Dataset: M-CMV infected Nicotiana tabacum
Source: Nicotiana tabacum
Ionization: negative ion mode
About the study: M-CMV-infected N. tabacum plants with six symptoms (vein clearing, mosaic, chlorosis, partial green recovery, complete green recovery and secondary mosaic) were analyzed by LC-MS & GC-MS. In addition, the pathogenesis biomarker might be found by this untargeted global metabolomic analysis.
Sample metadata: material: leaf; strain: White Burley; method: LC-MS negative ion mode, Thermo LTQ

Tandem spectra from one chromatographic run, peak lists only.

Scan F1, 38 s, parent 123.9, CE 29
strong (>30%): 61.8 79.9 123.7
medium (5-30%): 79.2

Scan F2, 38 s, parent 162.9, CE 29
strong (>30%): 61.8 117.7 162.9
weak (<5%): 118.8

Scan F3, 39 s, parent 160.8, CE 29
strong (>30%): 116.7

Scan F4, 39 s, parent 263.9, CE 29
strong (>30%): 162.8
medium (5-30%): 218.5

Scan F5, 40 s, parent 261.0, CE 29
strong (>30%): 198.9 216.7 242.7
medium (5-30%): 160.8 215.2 216.0 260.8
weak (<5%): 190.9 204.9

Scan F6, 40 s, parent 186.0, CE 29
strong (>30%): 123.8 146.9 147.9 165.9 166.8 167.9
medium (5-30%): 88.9 89.9 90.9 91.8 92.9 110.8 115.9 117.0 121.8 122.8 125.0 134.9 136.0 145.9 148.9 154.0 155.0
weak (<5%): 94.0 103.8 111.7 156.0

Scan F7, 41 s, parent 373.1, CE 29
strong (>30%): 185.2 186.0
medium (5-30%): 310.9
weak (<5%): 124.0 166.9 184.2 187.0 283.0

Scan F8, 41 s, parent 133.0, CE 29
strong (>30%): 132.8
medium (5-30%): 114.9
weak (<5%): 114.0

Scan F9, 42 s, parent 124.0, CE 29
strong (>30%): 61.8 79.8 123.8
medium (5-30%): 79.2
weak (<5%): 104.8

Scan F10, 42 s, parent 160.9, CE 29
strong (>30%): 116.7

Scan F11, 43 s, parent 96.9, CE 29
strong (>30%): 96.8
weak (<5%): 52.7

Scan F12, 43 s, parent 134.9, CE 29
strong (>30%): 90.8 134.9
medium (5-30%): 74.8 88.9 115.7 116.8
